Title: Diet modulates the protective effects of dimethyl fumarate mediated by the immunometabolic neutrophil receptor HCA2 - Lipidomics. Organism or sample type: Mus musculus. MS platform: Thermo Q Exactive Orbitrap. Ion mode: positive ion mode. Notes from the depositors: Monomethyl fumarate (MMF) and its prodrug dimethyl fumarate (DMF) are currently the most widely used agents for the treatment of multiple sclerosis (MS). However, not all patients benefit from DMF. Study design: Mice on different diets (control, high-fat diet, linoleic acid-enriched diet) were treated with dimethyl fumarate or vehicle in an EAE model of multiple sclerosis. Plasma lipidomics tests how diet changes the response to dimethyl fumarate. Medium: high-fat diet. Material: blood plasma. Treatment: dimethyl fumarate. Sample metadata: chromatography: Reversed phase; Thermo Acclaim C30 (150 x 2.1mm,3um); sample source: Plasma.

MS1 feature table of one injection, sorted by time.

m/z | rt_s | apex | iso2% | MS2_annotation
1304.208 | 1299 | 2.6e7 | - |
1334.173 | 1299 | 1.1e7 | 51 |
862.822 | 1299 | 1.0e7 | - | C55H108NO5+
906.848 | 1301 | 5.8e7 | 22 |
1344.232 | 1301 | 2.4e7 | - |
958.880 | 1304 | 7.7e7 | - | TG 58:3, C61H112O6 [M+NH4]+
932.864 | 1304 | 6.4e7 | - | TG 56:2, C59H110O6 [M+NH4]+
880.833 | 1304 | 2.2e7 | 19 |
694.649 | 1304 | 1.9e7 | 13 |
963.835 | 1304 | 1.1e7 | - | C61H112O6 [M+Na]+
699.605 | 1304 | 1.1e7 | - |
984.895 | 1307 | 3.1e7 | - | TG 60:4, C63H114O6 [M+NH4]+
1326.278 | 1310 | 7.3e8 | 48 |
675.677 | 1310 | 1.5e8 | 12 |
1976.883 | 1310 | 1.4e8 | - |
1984.930 | 1310 | 1.1e8 | 38 |
1969.832 | 1310 | 9.0e7 | - |
1331.231 | 1310 | 6.0e7 | 44 |
1325.272 | 1310 | 5.0e7 | - |
1026.995 | 1310 | 4.2e7 | 35 |
1309.252 | 1310 | 3.2e7 | 50 |
1302.209 | 1310 | 3.0e7 | - |
1981.822 | 1310 | 2.9e7 | - |
680.633 | 1310 | 2.9e7 | - |
1332.315 | 1310 | 2.5e7 | - |
1990.871 | 1310 | 1.1e7 | - |
369.351 | 1313 | 8.6e8 | 4 |
1319.236 | 1313 | 6.7e8 | 51 |
668.634 | 1313 | 2.8e8 | 13 | CE 18:1, C45H78O2 [M+NH4]+
1019.951 | 1313 | 7.6e7 | 32 |
673.589 | 1313 | 5.2e7 | 12 |
1324.188 | 1313 | 5.0e7 | 51 |
1974.778 | 1313 | 1.7e7 | - |
1959.921 | 1313 | 1.2e7 | - |
1293.220 | 1316 | 4.1e8 | 49 |
1300.262 | 1316 | 1.6e8 | 44 |
1917.802 | 1316 | 8.8e7 | 102 |
1943.817 | 1316 | 7.3e7 | - |
1950.871 | 1316 | 5.4e7 | - |
642.618 | 1316 | 4.1e7 | 11 |
1926.858 | 1316 | 3.1e7 | - |
1276.193 | 1316 | 3.1e7 | 47 |
1305.218 | 1316 | 1.8e7 | - |
1948.763 | 1316 | 1.7e7 | - |
1955.808 | 1316 | 1.3e7 | 96 |
1299.256 | 1316 | 1.1e7 | - |
890.853 | 1316 | 1.1e7 | - |
1267.205 | 1318 | 1.4e8 | 46 |
1891.787 | 1318 | 4.1e7 | 100 |
1298.174 | 1318 | 3.9e7 | 50 |
1250.177 | 1318 | 2.6e7 | 41 |
1272.160 | 1318 | 2.5e7 | 45 |
1922.752 | 1318 | 2.3e7 | 78 |
934.879 | 1318 | 2.2e7 | 21 |
1896.738 | 1318 | 1.5e7 | 107 |
960.895 | 1321 | 3.4e7 | - | TG 58:2, C61H114O6 [M+NH4]+
986.911 | 1321 | 3.2e7 | - |
1281.221 | 1321 | 1.0e7 | 103 |
988.929 | 1336 | 1.1e7 | 25 | TG 60:2, C63H118O6 [M+NH4]+
962.914 | 1336 | 1.0e7 | 24 |
1323.271 | 1339 | 1.9e7 | 48 |
1328.225 | 1339 | 1.5e7 | 48 |
